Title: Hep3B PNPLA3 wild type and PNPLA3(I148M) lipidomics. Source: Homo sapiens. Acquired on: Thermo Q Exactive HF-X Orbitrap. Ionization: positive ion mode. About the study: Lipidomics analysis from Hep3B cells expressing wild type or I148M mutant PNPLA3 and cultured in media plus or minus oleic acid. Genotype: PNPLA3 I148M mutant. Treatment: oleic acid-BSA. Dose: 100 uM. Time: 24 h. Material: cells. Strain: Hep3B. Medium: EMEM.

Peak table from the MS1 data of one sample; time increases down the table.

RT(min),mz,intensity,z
20.56,244.7145,2.6e6,-
20.56,988.8792,2.4e6,-
20.56,1875.6277,2.2e6,1
20.56,963.9022,1.7e6,-
20.56,244.9654,1.7e6,-
20.56,438.3791,1.6e6,-
20.56,658.5954,1.3e6,-
20.58,961.8212,6.4e6,1
20.58,745.6560,4.4e6,-
20.58,1019.8763,3.3e6,-
20.58,244.7071,2.6e6,-
20.58,384.3254,1.4e6,-
20.59,684.6116,2.6e6,-
20.59,993.8606,2.6e6,-
20.59,718.6454,2.2e6,-
20.59,961.4870,1.9e6,-
20.59,238.2101,1.6e6,-
20.59,614.4835,1.6e6,-
20.59,700.6063,1.3e6,-
20.61,653.5497,7.8e6,1
20.61,1008.8572,7.7e6,1
20.61,935.8059,6.5e6,1
20.61,973.7620,5.0e6,1
20.61,665.6541,3.7e6,-
20.61,666.6005,2.3e6,-
20.61,985.8815,2.0e6,-
20.61,238.4544,1.9e6,-
20.61,570.4573,1.6e6,-
20.62,931.7741,7.3e6,1
20.62,238.2036,2.4e6,-
20.64,967.8470,4.7e6,-
20.64,966.8476,3.8e6,-
20.65,923.7446,5.6e6,-
20.65,902.9809,4.6e6,-
20.67,225.9505,3.9e6,-
20.67,302.7945,2.6e6,-
20.68,885.7890,6.9e6,-
20.68,1785.5833,6.7e6,1
20.68,225.6995,5.4e6,-
20.68,225.7064,5.2e6,-
